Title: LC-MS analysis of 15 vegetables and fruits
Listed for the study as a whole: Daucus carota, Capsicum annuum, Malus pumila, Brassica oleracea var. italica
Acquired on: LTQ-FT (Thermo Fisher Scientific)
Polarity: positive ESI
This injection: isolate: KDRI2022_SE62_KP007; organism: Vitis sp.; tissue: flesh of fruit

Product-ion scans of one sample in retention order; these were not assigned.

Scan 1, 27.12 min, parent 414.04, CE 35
324.06:100 395.90:18 294.08:13 301.06:4 378.00:4 234.07:3

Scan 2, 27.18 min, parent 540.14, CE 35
411.10:100 336.03:36 465.11:16 308.17:12 522.17:10 393.12:5 233.05:4 318.09:3 447.23:3

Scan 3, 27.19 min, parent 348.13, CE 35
303.19:100 277.11:58 259.07:51 230.98:10 203.12:10 214.06:6 302.20:6 330.11:4 176.09:3

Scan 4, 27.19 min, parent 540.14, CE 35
411.08:100 412.20:59 336.08:29 337.18:22 308.08:13 523.21:11 465.23:10 466.17:10 522.21:7 309.13:5 394.24:4 233.09:3 393.19:3 319.22:3

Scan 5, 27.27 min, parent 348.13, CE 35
303.14:100 277.06:57 259.03:54 203.05:14 231.09:12 302.36:8 214.02:7 330.02:4

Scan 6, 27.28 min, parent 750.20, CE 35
668.52:100 678.28:79 731.91:75 740.70:68 538.19:60 618.23:60 714.14:59 701.63:46 652.10:36 729.77:34 689.69:29 627.55:26 540.44:16 532.16:16 690.56:15 724.79:12 522.23:12 584.26:10

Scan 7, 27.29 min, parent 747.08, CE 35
584.10:100 626.25:90 710.11:85 711.31:37 692.42:36 585.25:28 432.12:21 627.31:20 542.99:20 729.36:20 408.41:18 674.23:18 663.40:17 567.20:16 244.33:16 480.55:15 638.58:14 369.14:13

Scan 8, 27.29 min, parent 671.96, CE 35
653.73:100 558.52:79 662.13:51 566.07:50 474.11:48 624.01:37 378.39:36 411.12:33 510.39:33 531.30:33 559.21:24 573.88:21 490.77:20 420.24:20 245.06:19 617.11:19 448.85:17 557.59:16

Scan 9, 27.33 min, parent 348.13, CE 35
303.16:100 277.09:51 259.08:47 203.06:13 231.01:11 214.14:7 330.13:6 302.10:5

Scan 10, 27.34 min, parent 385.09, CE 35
367.00:100 295.01:89 325.05:55 349.02:51 276.98:47 258.99:10 338.97:8 336.95:5 307.21:4 264.86:4 318.89:4

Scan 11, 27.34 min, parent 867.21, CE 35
579.17:100 715.10:67 577.14:58 697.16:54 517.21:33 687.27:28 301.04:27 409.20:26 849.30:25 427.18:18 287.14:17 698.83:17 407.24:16 291.20:15 590.87:14 559.03:13 395.32:12 717.10:11

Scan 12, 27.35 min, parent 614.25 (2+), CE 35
596.21:100 484.90:47 856.63:45 568.90:41 555.40:40 533.42:36 408.93:33 337.92:32 567.36:30 375.60:28 290.14:27 524.26:26 577.82:26 444.18:25 530.26:21 287.17:19 330.39:15 322.37:15
